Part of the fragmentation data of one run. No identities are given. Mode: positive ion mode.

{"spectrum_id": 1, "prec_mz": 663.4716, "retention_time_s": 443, "ions": [[123.0458,4],[137.0590,9],[159.1185,5],[179.1063,4],[181.0834,6],[183.0662,4],[195.1045,7],[197.0785,5],[209.0779,4],[211.0965,6],[223.0913,7],[235.1294,3],[237.1264,3],[255.1261,6],[271.1210,7],[277.1379,3],[283.1165,4],[309.1703,4],[325.1631,5],[327.1178,3],[341.1634,10],[343.1728,4],[351.1853,4],[387.1970,4],[403.2159,3],[661.3662,5],[661.4741,3],[663.4740,100]]}

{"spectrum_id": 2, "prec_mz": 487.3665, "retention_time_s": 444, "ions": [[95.0856,1],[121.0650,1],[123.0436,4],[126.1007,1],[177.0896,1],[197.0804,2],[209.0775,3],[211.0963,1],[223.0947,2],[237.1114,3],[253.1061,1],[255.1243,1],[267.1254,2],[281.1461,1],[292.1807,1],[313.1747,1],[417.2526,1],[457.2074,1],[485.3222,1],[487.3652,100]]}

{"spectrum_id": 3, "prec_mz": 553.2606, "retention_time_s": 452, "ions": [[422.2528,3],[478.2407,21],[479.2447,7],[491.2514,4],[523.2764,5],[533.2623,4],[551.2708,100]]}

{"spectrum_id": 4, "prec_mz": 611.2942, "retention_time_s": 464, "ions": [[123.0442,6],[137.0592,5],[193.0863,4],[197.0783,6],[209.0811,4],[235.1320,4],[311.1514,4],[329.1589,5],[487.2561,5],[504.2644,4],[523.2646,4],[531.2466,5],[533.2570,12],[534.2626,6],[549.2526,16],[550.2586,12],[551.2669,8],[552.2725,7],[553.2885,5],[559.2261,4],[561.2527,12],[562.2532,5],[591.2615,8],[593.2833,16],[594.2886,5],[595.2940,4],[609.2789,46],[611.2906,100]]}

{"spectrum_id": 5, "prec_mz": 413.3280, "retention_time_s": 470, "ions": [[109.0645,6],[109.1000,7],[111.0463,5],[121.0633,10],[121.0989,6],[123.0409,5],[123.0808,10],[125.0288,7],[137.0562,7],[155.1081,5],[165.0516,7],[175.1480,5],[177.0917,7],[181.0867,7],[197.0820,5],[209.0801,25],[211.0965,6],[215.1514,6],[221.1217,5],[223.0978,14],[225.1103,5],[238.1120,5],[251.1007,7],[283.1143,8],[323.1860,5],[411.2025,5],[413.3268,100]]}

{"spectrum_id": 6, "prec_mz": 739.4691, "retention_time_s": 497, "ions": [[123.0406,14],[137.0584,8],[181.0816,7],[193.0877,8],[195.0994,7],[197.0794,6],[200.1699,12],[209.0837,9],[235.1316,6],[237.1122,5],[249.1175,7],[251.1344,6],[255.1225,7],[267.1266,5],[293.1376,5],[327.1443,6],[327.1811,7],[329.1606,8],[341.1631,5],[363.1824,5],[367.2316,5],[375.1746,6],[397.1823,5],[425.2185,5],[479.2690,5],[737.3774,7],[737.5057,5],[739.4708,100]]}

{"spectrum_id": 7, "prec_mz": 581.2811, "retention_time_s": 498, "ions": [[123.0415,11],[123.0804,5],[137.0569,8],[163.0748,5],[181.0853,9],[193.0850,8],[195.0990,9],[197.0806,10],[209.0795,10],[211.0950,8],[221.1164,5],[223.0976,6],[237.1094,7],[251.1259,6],[281.1372,5],[311.1453,6],[323.1490,8],[325.1618,4],[339.1473,5],[351.1824,5],[549.2590,10],[550.2657,21],[551.2700,8],[552.2709,5],[553.2856,12],[554.2825,6],[579.3096,4],[581.2793,100]]}

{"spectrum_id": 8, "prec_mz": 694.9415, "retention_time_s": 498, "ions": [[123.0425,6],[137.0590,4],[156.1390,3],[181.0861,6],[195.0971,3],[197.0805,5],[200.1660,11],[201.1678,2],[205.0844,2],[209.0797,3],[211.0949,2],[223.0939,4],[255.1259,3],[267.1189,3],[293.1369,2],[293.1740,3],[295.1574,2],[323.1440,3],[327.1435,3],[329.1678,2],[365.1968,2],[369.1948,3],[383.1729,3],[391.2230,2],[395.1721,3],[423.1963,3],[693.4122,3],[694.9398,100]]}

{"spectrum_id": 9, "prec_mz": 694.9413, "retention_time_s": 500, "ions": [[123.0410,8],[137.0587,8],[163.1116,6],[165.0537,5],[179.0671,7],[179.1015,5],[191.0672,6],[195.0953,6],[197.0815,7],[200.1663,16],[211.0968,5],[237.1112,12],[239.0899,5],[247.2110,5],[251.1263,6],[255.1317,5],[271.1219,5],[283.1171,5],[293.1382,4],[295.1541,5],[313.1642,4],[323.1480,6],[329.1581,4],[351.1445,6],[387.2030,4],[397.1812,5],[693.3566,6],[694.9407,100]]}

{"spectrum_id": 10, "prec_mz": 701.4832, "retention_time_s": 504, "ions": [[123.0411,20],[137.0571,24],[146.0271,14],[174.1142,19],[177.0890,9],[181.0843,14],[183.0637,9],[197.0798,15],[209.0794,9],[211.0924,8],[237.1103,17],[251.1279,10],[255.1197,10],[265.1035,11],[283.1130,46],[284.1171,15],[301.1226,100],[302.1271,18],[303.1221,9],[315.1394,17],[319.1363,41],[333.1516,10],[341.1599,10],[385.1862,13],[387.2018,8],[457.2409,19],[475.2518,27],[701.4755,14]]}

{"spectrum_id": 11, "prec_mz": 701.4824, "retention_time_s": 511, "ions": [[123.0420,38],[137.0587,23],[160.0433,27],[181.0843,25],[193.0872,11],[195.1027,16],[197.0781,20],[209.0790,11],[221.1187,12],[237.1143,12],[255.1194,12],[274.1158,11],[283.1142,24],[297.1271,36],[301.1221,24],[309.1355,10],[311.1490,16],[315.1395,100],[316.1421,18],[329.1595,15],[333.1494,70],[334.1499,18],[337.1664,12],[385.1870,15],[397.1900,11],[475.2497,15],[489.2664,30],[701.4766,20]]}

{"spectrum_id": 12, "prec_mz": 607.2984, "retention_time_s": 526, "ions": [[123.0424,37],[123.0840,8],[124.0450,7],[137.0584,26],[179.1054,10],[181.0828,8],[183.0646,10],[193.0834,12],[195.1002,9],[209.0793,8],[211.0977,8],[223.0963,7],[237.1112,8],[251.0902,7],[251.1249,10],[255.1181,15],[265.1018,8],[295.1504,12],[323.1473,9],[325.1677,7],[355.0756,12],[363.1840,7],[547.2695,27],[548.2763,11],[605.3600,14],[605.4077,11],[605.4816,15],[607.2974,100]]}

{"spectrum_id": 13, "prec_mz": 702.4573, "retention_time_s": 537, "ions": [[123.0422,25],[123.0793,7],[137.0582,14],[165.0524,6],[177.0896,7],[179.0682,6],[181.0825,13],[195.1005,19],[197.0782,10],[209.0798,11],[211.0938,13],[237.1093,12],[253.1042,8],[253.1434,6],[255.1200,8],[277.1418,8],[283.1147,7],[295.1519,11],[311.1530,6],[323.1500,9],[325.1622,8],[329.1559,12],[341.1572,9],[385.1880,9],[397.1812,6],[401.1807,7],[699.5670,8],[702.4554,100]]}

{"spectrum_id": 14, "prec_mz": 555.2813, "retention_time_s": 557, "ions": [[123.0419,100],[137.0578,20],[163.0726,16],[165.0532,13],[179.0684,19],[179.1066,17],[181.0837,41],[193.0848,35],[195.0977,21],[197.0794,28],[209.0807,22],[223.0955,31],[235.1338,16],[237.1119,58],[251.1240,16],[253.1119,16],[255.1191,30],[267.1221,22],[277.1421,17],[293.1770,16],[295.1515,21],[309.1312,16],[309.1700,19],[323.1515,14],[369.1889,16],[423.1982,13],[553.2953,26],[555.2892,22]]}

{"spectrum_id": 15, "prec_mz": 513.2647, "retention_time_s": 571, "ions": [[121.0638,30],[123.0424,100],[137.0589,59],[163.0737,17],[165.0543,17],[165.0899,14],[177.0909,20],[179.0685,24],[179.1043,17],[181.0848,53],[193.0850,37],[195.1011,40],[197.0801,30],[209.0789,45],[223.0961,35],[225.0746,22],[237.1092,47],[239.0925,14],[251.0891,13],[251.1267,24],[253.1098,19],[255.1209,20],[267.1222,33],[295.1548,14],[307.1531,19],[325.1621,13],[511.2913,14],[513.2581,16]]}

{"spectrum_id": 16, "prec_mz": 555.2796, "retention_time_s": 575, "ions": [[123.0419,100],[137.0581,24],[139.0731,26],[163.0747,29],[177.0898,18],[179.0700,29],[179.1059,26],[181.0852,73],[193.0841,35],[195.0997,59],[197.0789,30],[209.0828,32],[211.0959,16],[223.0932,16],[235.1306,32],[237.1111,62],[251.1281,24],[253.1064,29],[255.1201,32],[279.1236,21],[279.1569,17],[283.1148,22],[293.1374,31],[295.1145,21],[295.1523,42],[309.1345,19],[311.1490,22],[553.2980,29]]}

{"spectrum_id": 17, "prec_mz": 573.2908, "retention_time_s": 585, "ions": [[121.0625,23],[123.0428,100],[137.0574,61],[165.0525,22],[179.1050,21],[181.0849,62],[193.0846,30],[195.0991,31],[197.0787,42],[209.0784,35],[211.0978,19],[221.1141,29],[223.0951,23],[235.1346,19],[237.1106,43],[239.1260,23],[251.1258,23],[253.1046,21],[253.1438,20],[255.1227,42],[267.1220,22],[295.1537,21],[313.1666,17],[329.1608,38],[351.1831,18],[383.2071,21],[571.4769,21],[573.2974,27]]}

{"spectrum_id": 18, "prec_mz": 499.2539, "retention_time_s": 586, "ions": [[123.0428,86],[123.0788,17],[137.0577,47],[165.0532,20],[177.0904,24],[179.0692,23],[179.1064,37],[181.0848,100],[183.0634,23],[193.0864,23],[195.0988,46],[197.0786,32],[209.0776,26],[223.0957,35],[235.1313,45],[237.1103,57],[251.1302,24],[253.1058,29],[253.1428,17],[255.1206,42],[267.1226,21],[293.1369,18],[295.1528,54],[309.1323,18],[309.1693,24],[325.1637,21],[497.2359,17],[497.2741,24]]}

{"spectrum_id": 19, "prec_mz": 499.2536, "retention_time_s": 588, "ions": [[121.0632,22],[123.0426,100],[137.0584,33],[139.0737,20],[165.0537,19],[177.0891,25],[179.0684,42],[179.1054,20],[181.0836,69],[183.0616,27],[193.0846,28],[195.1003,48],[197.0774,39],[209.0773,31],[223.0925,26],[235.1337,22],[237.1104,61],[251.1256,38],[253.1075,25],[255.1227,52],[267.1194,21],[283.1182,20],[295.1517,28],[309.1671,26],[311.1467,26],[369.1873,19],[497.2432,21],[497.2803,20]]}

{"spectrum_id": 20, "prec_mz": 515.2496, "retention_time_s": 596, "ions": [[121.0623,25],[123.0423,100],[123.0805,17],[137.0571,48],[177.0884,18],[179.1044,18],[181.0855,64],[183.0643,36],[193.0840,19],[195.1004,33],[197.0801,50],[209.0825,19],[211.0962,21],[221.1149,25],[223.0949,33],[235.1312,17],[237.1106,55],[238.1142,17],[239.0883,17],[251.1225,27],[253.1037,18],[253.1412,24],[255.1218,42],[267.1216,23],[295.1556,19],[309.1666,18],[311.1454,22],[325.1639,23]]}

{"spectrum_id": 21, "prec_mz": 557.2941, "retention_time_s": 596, "ions": [[123.0421,100],[137.0582,47],[177.0899,35],[179.0688,28],[181.0837,73],[193.0859,22],[195.0975,37],[197.0797,33],[209.0777,45],[211.0970,21],[221.1177,20],[223.0952,36],[235.1327,39],[237.1105,55],[239.0901,25],[251.1284,35],[253.1079,30],[253.1403,21],[255.1252,46],[267.1214,23],[293.1727,20],[295.1540,43],[309.1712,19],[311.1495,20],[325.1641,21],[329.1606,20],[555.2770,25],[557.2970,32]]}

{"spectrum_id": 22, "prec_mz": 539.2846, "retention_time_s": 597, "ions": [[123.0422,100],[163.0757,22],[165.0555,19],[179.0687,17],[179.1065,21],[181.0835,70],[195.1026,48],[197.0764,21],[205.0854,25],[209.0794,38],[223.0932,42],[235.1306,28],[237.1097,49],[251.1273,26],[253.1080,28],[253.1426,17],[267.1227,23],[277.1404,21],[281.1365,19],[293.1350,19],[295.1508,55],[309.1656,21],[335.1846,19],[351.1798,19],[409.2216,19],[536.2720,20],[537.2958,49],[539.2770,30]]}

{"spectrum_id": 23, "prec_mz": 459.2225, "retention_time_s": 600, "ions": [[121.0617,18],[123.0416,100],[124.0463,12],[137.0578,46],[138.0659,18],[164.0820,11],[165.0545,19],[179.0670,15],[179.1040,19],[181.0827,33],[183.0640,64],[193.0827,20],[195.1000,31],[197.0811,50],[209.0805,14],[211.0943,12],[223.0950,12],[235.1318,20],[237.1097,25],[239.0981,11],[253.1066,11],[255.1223,49],[269.1360,67],[325.1597,16],[329.1574,21],[385.1883,11],[403.2872,16],[457.2418,14]]}

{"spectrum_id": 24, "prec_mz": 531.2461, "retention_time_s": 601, "ions": [[123.0424,100],[137.0583,47],[139.0717,15],[165.0524,19],[179.0679,23],[181.0851,40],[183.0641,24],[193.0846,32],[195.0994,33],[197.0802,47],[209.0791,31],[211.0930,39],[221.1160,13],[223.0936,26],[237.1090,36],[251.1275,16],[253.1044,20],[255.1212,56],[267.1228,27],[269.1365,21],[311.1487,14],[325.1643,14],[329.1599,16],[343.1748,16],[529.2635,19],[529.3346,15],[529.4223,25],[529.4619,53]]}

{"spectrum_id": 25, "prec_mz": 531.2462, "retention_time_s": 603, "ions": [[123.0428,100],[137.0587,52],[139.0746,18],[179.0688,20],[181.0844,38],[183.0652,15],[193.0832,28],[195.1021,23],[197.0782,58],[209.0794,34],[211.0949,30],[223.0972,31],[237.1091,23],[239.0894,13],[251.1265,25],[253.1056,15],[253.1446,16],[255.1218,56],[267.1206,32],[271.1160,25],[281.1380,17],[295.1490,22],[297.1325,15],[339.1807,15],[343.1758,14],[529.2692,21],[529.4177,23],[529.4586,44]]}

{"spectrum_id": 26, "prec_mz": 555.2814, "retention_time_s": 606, "ions": [[123.0422,100],[137.0582,33],[179.0692,18],[179.1062,15],[181.0833,68],[183.0647,16],[193.0851,35],[195.1009,39],[197.0774,47],[209.0780,34],[221.1145,18],[223.0945,22],[235.1317,23],[237.1118,64],[251.1284,18],[253.1066,21],[253.1427,17],[255.1225,34],[277.1436,15],[281.1355,21],[293.1409,15],[295.1548,33],[309.1308,18],[309.1676,28],[311.1490,29],[313.1678,16],[553.2973,29],[555.2770,21]]}

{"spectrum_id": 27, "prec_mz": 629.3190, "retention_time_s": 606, "ions": [[121.0630,27],[123.0424,100],[137.0580,60],[163.0742,20],[179.0701,23],[181.0845,52],[183.0629,38],[193.0846,29],[195.1001,48],[197.0803,45],[209.0778,46],[211.0944,24],[223.0964,32],[235.1328,20],[237.1095,45],[251.1264,21],[253.1057,27],[253.1407,29],[255.1214,61],[295.1526,25],[309.1640,26],[311.1476,32],[323.1486,31],[329.1552,91],[341.1621,32],[627.3344,25],[627.5336,31],[629.3162,30]]}

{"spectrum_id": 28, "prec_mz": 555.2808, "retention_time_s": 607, "ions": [[121.0626,34],[123.0428,100],[137.0586,28],[153.0549,19],[177.0901,30],[179.0688,24],[179.1040,20],[181.0851,79],[183.0648,22],[195.0999,62],[197.0802,33],[209.0785,27],[221.1144,25],[223.0953,28],[235.1330,29],[237.1114,54],[251.0883,19],[251.1258,32],[253.1049,31],[255.1207,39],[267.1232,23],[293.1361,30],[295.1530,30],[309.1313,21],[311.1460,20],[553.2626,20],[553.2939,19],[555.2780,29]]}

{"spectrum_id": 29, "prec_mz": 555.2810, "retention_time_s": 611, "ions": [[123.0421,100],[137.0586,44],[163.0724,28],[165.0533,29],[177.0889,20],[179.0682,21],[179.1042,19],[181.0848,83],[191.0681,19],[193.0849,40],[195.0989,30],[197.0785,68],[209.0798,34],[211.0936,22],[223.0950,40],[235.1311,20],[237.1110,60],[251.1245,21],[253.1425,23],[255.1206,27],[267.1204,36],[293.1718,29],[295.1535,38],[309.1671,27],[311.1488,39],[353.1924,19],[427.2376,19],[553.2653,23]]}

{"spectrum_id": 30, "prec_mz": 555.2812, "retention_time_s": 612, "ions": [[123.0429,100],[137.0589,23],[177.0901,25],[179.0666,16],[179.1061,15],[181.0842,60],[193.0867,24],[195.1017,38],[197.0791,32],[209.0796,28],[221.1156,18],[223.0965,28],[235.1318,28],[237.1108,44],[239.1270,18],[251.0894,19],[251.1260,17],[253.1050,17],[253.1399,16],[255.1244,23],[267.1201,20],[279.1194,20],[295.1196,15],[295.1532,35],[309.1346,16],[311.1457,17],[552.6344,19],[553.2992,31]]}

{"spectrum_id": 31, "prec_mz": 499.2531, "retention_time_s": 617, "ions": [[123.0423,100],[137.0578,44],[165.0531,22],[177.0884,25],[179.0684,46],[179.1047,21],[181.0840,92],[183.0632,29],[193.0855,45],[195.0997,68],[197.0804,38],[209.0801,36],[221.1167,27],[223.0959,50],[235.1324,23],[237.1107,70],[238.1129,21],[251.1243,34],[253.1057,30],[255.1218,65],[267.1188,22],[283.1165,22],[295.1498,36],[309.1678,24],[311.1477,25],[369.1877,32],[497.2751,35],[499.2568,26]]}

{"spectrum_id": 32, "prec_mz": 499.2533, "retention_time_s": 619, "ions": [[123.0418,100],[137.0578,34],[138.0657,13],[177.0893,15],[179.0683,20],[179.1046,21],[181.0846,52],[183.0635,32],[193.0852,25],[195.1001,36],[197.0798,30],[209.0787,23],[223.0937,26],[235.1287,19],[237.1100,45],[251.0917,17],[251.1274,31],[253.1423,19],[255.1190,32],[267.1209,25],[293.1753,13],[295.1524,41],[309.1308,14],[309.1675,19],[367.1738,13],[497.2383,15],[497.2725,15],[499.2552,18]]}

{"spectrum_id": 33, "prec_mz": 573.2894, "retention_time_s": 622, "ions": [[123.0426,100],[137.0589,58],[179.1054,24],[181.0841,79],[183.0632,21],[193.0834,22],[195.1005,58],[197.0794,57],[209.0785,24],[211.0942,25],[223.0971,18],[237.1116,48],[239.1269,17],[251.1247,24],[253.1432,28],[255.1207,39],[267.1217,17],[269.1366,25],[283.1172,20],[295.1519,25],[309.1650,22],[311.1478,22],[313.1667,27],[325.1635,19],[329.1602,48],[571.3082,21],[571.5088,93],[573.2911,34]]}

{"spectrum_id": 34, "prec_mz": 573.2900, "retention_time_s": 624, "ions": [[121.0631,30],[123.0421,97],[123.0823,22],[137.0574,52],[165.0524,26],[179.0680,20],[181.0840,77],[183.0646,21],[193.0817,25],[195.0999,42],[197.0810,50],[209.0796,31],[211.0938,33],[223.0939,22],[235.1303,33],[237.1097,61],[251.1292,23],[253.1048,28],[255.1203,61],[267.1206,32],[269.1367,27],[293.1347,20],[295.1479,35],[311.1458,35],[329.1581,50],[571.2729,30],[571.4309,20],[571.5093,100]]}

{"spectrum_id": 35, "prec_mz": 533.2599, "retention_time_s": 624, "ions": [[121.0621,18],[123.0417,100],[124.0471,12],[137.0592,41],[177.0901,12],[179.0681,15],[181.0857,29],[183.0629,19],[193.0830,22],[195.0991,13],[197.0797,37],[209.0786,23],[211.0924,29],[235.1299,15],[237.1114,22],[251.1297,17],[255.1242,35],[269.1366,11],[271.1151,13],[293.1766,13],[329.1577,18],[341.1579,11],[531.2561,13],[531.2835,16],[531.3397,20],[531.3830,29],[531.4388,22],[531.4862,30]]}

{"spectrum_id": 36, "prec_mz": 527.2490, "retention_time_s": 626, "ions": [[123.0426,100],[137.0589,24],[163.0748,20],[179.0694,18],[181.0841,69],[191.0694,20],[193.0820,17],[195.1014,33],[197.0784,24],[209.0785,62],[211.0977,25],[221.1169,28],[223.0960,45],[235.1338,20],[237.1111,37],[251.0913,19],[251.1302,29],[253.1060,19],[255.1197,19],[267.1232,44],[271.1160,18],[281.1384,22],[283.1147,24],[295.1538,40],[297.1337,19],[325.1659,19],[337.1627,20],[525.3018,34]]}

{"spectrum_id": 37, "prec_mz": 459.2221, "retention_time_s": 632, "ions": [[95.0467,13],[121.0630,20],[123.0425,93],[137.0577,76],[138.0643,28],[139.0749,19],[164.0794,13],[165.0547,31],[179.0686,36],[181.0841,47],[183.0634,45],[193.0849,20],[195.1017,21],[197.0802,81],[209.0775,18],[211.0921,24],[221.1163,13],[237.1126,25],[239.0907,14],[253.1034,19],[255.1214,100],[256.1223,13],[267.1232,22],[269.1377,44],[329.1578,27],[457.2984,14],[457.3427,15],[459.2180,14]]}

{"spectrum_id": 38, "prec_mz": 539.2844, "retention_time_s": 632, "ions": [[123.0419,100],[137.0572,32],[163.0751,24],[177.0895,21],[179.0678,30],[179.1031,21],[181.0843,89],[193.0821,39],[195.0998,57],[197.0803,26],[209.0784,36],[221.1172,22],[223.0942,41],[235.1314,44],[237.1107,65],[251.1269,40],[267.1208,21],[277.1422,34],[293.1407,33],[295.1523,54],[337.1661,21],[349.2025,20],[351.1815,30],[353.1925,20],[409.2263,24],[537.2581,56],[537.3156,32],[539.2855,45]]}

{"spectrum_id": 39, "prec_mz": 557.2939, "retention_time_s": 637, "ions": [[123.0422,100],[137.0577,47],[165.0536,23],[177.0893,21],[179.0672,29],[179.1052,21],[181.0835,96],[183.0624,29],[195.1005,53],[197.0796,65],[209.0787,32],[211.0951,29],[221.1134,21],[223.0950,44],[235.1312,42],[237.1109,73],[251.1272,27],[253.1054,22],[253.1406,21],[255.1198,37],[267.1208,31],[269.1356,21],[295.1205,24],[295.1513,38],[311.1496,31],[313.1621,21],[555.3087,28],[557.2885,28]]}

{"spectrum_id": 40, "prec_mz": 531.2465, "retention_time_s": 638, "ions": [[121.0630,17],[123.0419,100],[137.0572,40],[179.0695,27],[179.1049,19],[181.0836,57],[183.0633,14],[193.0858,20],[195.0986,27],[197.0778,65],[209.0798,40],[211.0943,22],[223.0949,16],[239.1220,13],[251.1270,23],[253.1071,17],[255.1212,45],[267.1222,23],[269.1384,27],[271.1143,14],[311.1518,16],[329.1602,21],[339.1786,17],[341.1569,14],[529.2652,21],[529.3060,13],[529.4104,20],[529.4597,21]]}

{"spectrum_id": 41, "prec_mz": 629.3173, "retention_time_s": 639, "ions": [[121.0619,26],[123.0421,97],[137.0577,55],[165.0509,26],[179.0691,43],[181.0848,58],[183.0632,36],[193.0844,54],[195.1020,56],[197.0784,49],[209.0793,47],[223.0981,38],[235.1316,29],[237.1091,71],[251.1268,34],[255.1208,62],[267.1230,34],[283.1141,28],[295.1545,44],[311.1469,32],[313.1623,33],[323.1475,30],[325.1653,24],[327.1475,29],[329.1588,100],[341.1582,37],[627.3312,31],[627.5416,27]]}

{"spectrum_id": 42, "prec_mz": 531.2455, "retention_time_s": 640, "ions": [[121.0630,18],[123.0415,100],[137.0581,68],[138.0635,17],[165.0535,23],[179.0696,40],[181.0846,54],[183.0634,25],[193.0872,33],[195.1002,29],[197.0786,92],[209.0770,33],[211.0969,39],[235.1323,20],[237.1091,48],[253.1041,25],[253.1403,18],[255.1196,71],[267.1228,38],[271.1148,17],[283.1168,22],[293.1372,22],[311.1485,24],[325.1661,17],[343.1750,24],[529.2631,23],[529.3214,18],[529.4222,33]]}

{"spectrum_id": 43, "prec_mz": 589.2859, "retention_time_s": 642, "ions": [[123.0423,88],[137.0573,75],[165.0523,23],[179.0679,24],[181.0844,100],[183.0635,33],[195.1020,38],[197.0791,80],[209.0780,48],[211.0958,52],[223.0965,23],[237.1104,65],[251.1281,31],[253.1069,25],[253.1415,27],[255.1200,72],[267.1239,28],[271.1209,23],[295.1528,27],[311.1447,24],[313.1657,32],[325.1656,29],[329.1577,60],[330.1617,23],[369.1901,21],[587.4360,24],[587.5027,23],[589.2881,27]]}

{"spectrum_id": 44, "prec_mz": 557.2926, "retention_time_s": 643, "ions": [[123.0420,100],[137.0576,58],[177.0900,25],[179.0687,32],[181.0849,97],[183.0643,30],[193.0843,34],[195.0986,59],[197.0785,53],[207.1000,23],[209.0787,31],[211.0932,21],[221.1156,30],[223.0931,33],[235.1315,27],[237.1099,52],[251.1250,30],[253.1444,21],[255.1204,36],[267.1216,25],[283.1183,19],[293.1384,20],[295.1517,30],[311.1478,33],[353.1928,20],[427.2294,22],[555.2716,26],[557.2928,22]]}

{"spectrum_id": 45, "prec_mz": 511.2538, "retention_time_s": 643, "ions": [[121.0622,28],[123.0423,100],[137.0572,41],[163.0722,19],[179.0680,42],[179.1063,29],[181.0840,47],[183.0630,21],[193.0850,50],[195.0986,30],[197.0788,30],[209.0788,56],[221.1152,24],[223.0956,30],[235.1319,24],[237.1115,47],[249.1106,19],[251.0919,18],[251.1285,25],[267.1225,43],[281.1375,21],[295.1518,27],[311.1497,20],[323.1495,19],[323.1806,19],[325.1658,22],[509.2719,38],[511.2509,25]]}

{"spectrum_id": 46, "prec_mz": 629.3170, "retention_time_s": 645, "ions": [[121.0638,28],[123.0427,99],[137.0576,60],[179.0684,26],[181.0849,100],[193.0848,27],[195.1004,60],[197.0796,38],[209.0793,58],[211.0939,23],[221.1147,24],[223.0956,34],[235.1296,23],[237.1112,68],[251.1265,25],[253.1065,28],[255.1228,56],[295.1526,54],[309.1685,25],[313.1638,34],[323.1480,30],[325.1668,45],[327.1443,27],[329.1591,86],[341.1598,27],[367.1726,26],[385.1863,22],[629.3235,25]]}

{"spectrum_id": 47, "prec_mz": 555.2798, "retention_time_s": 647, "ions": [[123.0422,100],[137.0581,37],[177.0889,30],[179.0689,32],[179.1059,29],[181.0839,66],[193.0842,32],[195.1002,51],[197.0785,39],[209.0796,34],[211.0936,25],[221.1160,30],[223.0940,31],[235.1316,32],[237.1111,75],[251.1266,38],[253.1063,33],[255.1203,44],[267.1227,29],[293.1382,27],[295.1520,49],[311.1490,28],[351.1823,20],[353.1945,22],[552.6362,23],[553.2662,26],[553.2971,28],[555.2771,30]]}

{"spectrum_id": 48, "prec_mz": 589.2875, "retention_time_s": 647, "ions": [[123.0424,100],[124.0466,21],[137.0580,58],[179.0682,30],[181.0845,65],[193.0841,33],[195.1017,30],[197.0787,50],[209.0787,32],[211.0943,32],[223.0971,18],[237.1102,52],[251.1262,24],[253.1066,25],[253.1420,23],[255.1210,44],[269.1376,26],[283.1172,21],[285.1331,19],[293.1410,18],[295.1542,23],[311.1464,48],[329.1578,57],[341.1619,19],[587.3937,17],[587.4301,21],[587.4568,24],[587.5504,22]]}

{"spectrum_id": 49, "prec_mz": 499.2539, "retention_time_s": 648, "ions": [[121.0628,29],[123.0416,100],[137.0565,45],[177.0876,18],[179.0674,42],[179.1034,22],[181.0845,75],[183.0641,36],[193.0825,32],[195.0990,48],[197.0805,38],[209.0773,38],[211.0943,20],[223.0946,38],[235.1329,34],[237.1116,78],[239.0903,16],[251.1257,35],[253.1061,36],[255.1199,49],[293.1751,17],[295.1534,50],[309.1720,29],[311.1481,18],[367.1752,18],[369.1913,20],[497.2704,31],[499.2533,28]]}

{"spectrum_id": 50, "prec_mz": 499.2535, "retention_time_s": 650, "ions": [[123.0422,100],[137.0575,56],[139.0731,15],[163.0735,16],[165.0531,22],[177.0902,25],[179.0673,53],[179.1053,33],[181.0826,61],[183.0634,19],[193.0846,25],[195.1008,39],[197.0790,28],[209.0803,43],[223.0950,34],[235.1296,39],[237.1095,75],[239.0874,16],[251.1252,30],[253.1076,16],[255.1212,38],[267.1223,26],[295.1498,36],[309.1666,18],[311.1479,16],[369.1898,31],[497.2748,35],[499.2523,38]]}

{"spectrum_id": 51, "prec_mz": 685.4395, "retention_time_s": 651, "ions": [[123.0413,7],[137.0582,5],[165.0537,2],[179.0701,2],[181.0837,4],[193.0849,3],[195.1008,4],[197.0800,4],[209.0805,4],[211.0952,2],[223.0959,2],[235.1306,2],[237.1112,5],[251.1277,2],[255.1199,2],[267.1226,2],[295.1554,2],[311.1467,2],[313.1678,2],[323.1477,2],[329.1585,5],[341.1586,2],[369.1900,2],[381.1881,3],[385.1812,2],[397.1861,2],[683.3558,2],[685.4387,100]]}

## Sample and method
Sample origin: Ceratotherium simum simum
Acquired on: maXis
Preparation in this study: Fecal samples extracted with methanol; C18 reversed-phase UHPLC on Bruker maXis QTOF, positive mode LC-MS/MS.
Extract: methanol
Material: feces
Method: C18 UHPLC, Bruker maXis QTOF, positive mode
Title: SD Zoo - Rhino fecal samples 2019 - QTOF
